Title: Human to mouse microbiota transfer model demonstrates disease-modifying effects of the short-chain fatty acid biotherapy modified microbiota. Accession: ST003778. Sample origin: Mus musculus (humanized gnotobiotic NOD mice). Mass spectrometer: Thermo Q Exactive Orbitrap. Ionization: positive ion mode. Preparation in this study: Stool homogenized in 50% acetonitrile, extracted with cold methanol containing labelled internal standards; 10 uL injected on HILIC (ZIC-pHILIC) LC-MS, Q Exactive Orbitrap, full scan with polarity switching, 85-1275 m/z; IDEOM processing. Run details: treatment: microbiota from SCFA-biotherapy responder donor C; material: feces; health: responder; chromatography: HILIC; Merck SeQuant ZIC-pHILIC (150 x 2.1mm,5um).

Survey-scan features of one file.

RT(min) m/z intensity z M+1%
10.93 222.0876 1.6e6 - -
10.93 249.1097 1.5e6 - -
10.93 348.1562 1.4e6 - -
10.93 342.1553 1.4e6 - -
10.95 421.1588 2.2e6 - -
10.95 319.1503 2.2e6 - -
10.95 305.1498 1.9e6 - -
10.95 219.0868 1.7e6 - -
10.95 248.1496 1.6e6 - -
10.95 260.1027 1.4e6 - -
10.96 269.1086 5.0e6 1 22
10.96 225.0987 4.9e6 - -
10.96 384.1884 2.1e6 - -
10.96 291.0881 1.5e6 - -
10.96 279.1341 1.2e6 - -
10.96 316.1520 1.1e6 - -
10.96 225.1229 1.1e6 - -
10.96 398.1674 1.1e6 - -
10.98 196.1086 3.7e6 - -
10.98 213.0980 3.0e6 - -
10.98 299.1599 1.4e6 - -
10.98 579.2029 1.3e6 - -
10.99 217.1186 5.5e6 - -
10.99 213.0873 3.0e6 - -
10.99 341.1466 2.0e6 - -
10.99 118.0947 1.6e6 - -
10.99 371.1575 1.2e6 - -
10.99 565.1556 1.2e6 - -
10.99 118.0724 1.0e6 - -
11.01 399.1760 4.1e6 1 40
11.01 302.1546 2.8e6 - -
11.01 304.1760 2.6e6 - -
11.01 324.1300 2.5e6 - -
11.01 148.0608 1.6e6 - -
11.01 231.0857 1.6e6 - -
11.01 175.0721 1.2e6 - -
11.01 165.0915 1.0e6 - -
11.03 225.1124 3.7e6 - -
11.03 86.0965 3.4e6 - -
11.03 140.0682 2.2e6 - -
